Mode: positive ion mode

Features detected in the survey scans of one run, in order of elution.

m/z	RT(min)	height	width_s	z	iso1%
111.984	8.68	2.0e1	6	-	-
185.985	8.69	1.8e1	6	-	-
184.985	8.69	1.2e1	5	-	-
143.963	8.71	2.0e1	7	-	-
139.989	8.74	2.4e1	5	-	-
114.974	8.76	1.3e1	3	-	-
110.019	8.77	3.0e1	23	-	-
115.965	8.77	2.7e1	10	-	-
241.890	8.77	2.0e1	4	-	-
100.016	8.77	1.1e1	12	-	-
201.012	8.79	2.4e1	7	-	-
145.938	8.79	1.4e1	5	-	-
186.960	8.81	4.5e1	5	-	-
182.989	8.81	2.9e1	8	-	-
303.888	8.81	1.2e1	5	-	-
155.003	8.83	3.6e1	13	-	-
143.960	8.83	1.9e1	3	-	-
102.093	8.84	1.9e1	14	-	-
334.245	8.84	1.4e1	6	-	-
257.196	8.85	1.1e1	7	-	-
275.207	8.85	3.7e1	7	-	-
128.955	8.86	5.2e1	40	-	-
111.984	8.86	2.1e1	14	-	-
143.964	8.88	2.0e1	9	-	-
241.886	8.88	2.0e1	4	1	21
275.201	8.91	2.9e1	3	-	-
186.965	8.92	3.9e1	4	-	-
139.986	8.94	2.7e1	6	-	-
154.996	8.95	3.1e1	6	-	-
303.890	8.95	1.1e1	6	-	-
201.019	8.96	2.0e1	3	-	-
158.008	8.96	1.6e1	13	-	-
112.959	8.96	1.5e1	5	-	-
184.995	9.00	1.4e1	5	-	-
102.095	9.03	2.5e1	14	-	-
155.003	9.04	3.6e1	8	-	-
268.130	9.04	1.4e1	3	-	-
405.222	9.06	5.5e1	3	-	-
433.249	9.06	5.3e1	4	-	-
489.238	9.06	3.5e1	4	-	-
826.275	9.06	2.9e1	2	-	-
370.171	9.06	1.1e1	5	-	-
791.382	9.07	5.3e1	7	-	-
366.049	9.07	2.8e1	9	-	-
796.336	9.07	1.7e1	4	-	-
487.110	9.08	5.1e1	9	-	-
369.179	9.08	4.3e1	11	-	-
827.280	9.08	2.2e1	6	-	-
127.038	9.08	1.1e1	4	-	-
405.214	9.09	5.4e1	9	-	-
281.108	9.09	4.4e1	9	-	-
475.263	9.09	4.4e1	5	-	-
201.007	9.09	3.1e1	3	-	-
147.067	9.09	2.3e1	7	-	-
143.960	9.09	1.8e1	9	-	-
106.075	9.09	1.7e1	11	-	-
791.398	9.10	5.4e1	6	1	33
488.264	9.10	3.7e1	6	-	-
425.141	9.10	3.1e1	8	-	-
468.246	9.10	1.3e1	6	-	-
489.107	9.11	3.1e1	5	-	-
192.999	9.11	1.4e1	5	-	-
828.283	9.11	1.1e1	6	-	-
112.964	9.12	2.0e1	3	-	-
184.991	9.12	1.5e1	5	-	-
156.968	9.12	1.1e1	3	-	-
288.298	9.12	2.3e1	9	-	-
111.983	9.13	2.0e1	3	-	-
114.973	9.13	1.4e1	5	-	-
482.114	9.13	1.4e1	6	-	-
127.042	9.13	1.4e1	8	-	-
241.892	9.14	1.6e1	4	-	-
112.520	9.14	1.1e1	7	-	-
410.169	9.15	2.7e1	7	-	-
149.030	9.15	1.3e1	7	-	-
467.243	9.16	3.6e1	6	-	-
171.997	9.16	1.2e1	3	-	-
791.394	9.17	3.2e1	3	-	-
201.009	9.18	2.7e1	5	-	-
389.189	9.19	3.6e1	3	-	-
169.982	9.20	1.4e1	10	-	-
182.982	9.21	2.3e1	4	-	-
277.186	9.21	1.5e1	8	-	-
186.961	9.22	4.4e1	25	-	-
128.955	9.23	4.7e1	17	-	-
143.960	9.23	1.3e1	3	-	-
102.090	9.24	1.6e1	5	-	-
172.001	9.25	1.1e1	4	-	-
182.988	9.26	3.0e1	4	-	-
102.096	9.26	1.5e1	4	-	-
139.992	9.27	2.3e1	12	-	-
184.986	9.28	2.0e1	6	-	-
156.989	9.31	2.0e1	2	-	-
185.988	9.33	2.1e1	3	-	-
100.508	9.34	3.2e1	11	-	-
111.981	9.34	1.9e1	4	-	-
201.013	9.34	2.9e1	16	-	-
112.968	9.35	1.3e1	8	-	-
115.968	9.37	2.7e1	16	-	-
112.519	9.38	1.5e1	8	-	-
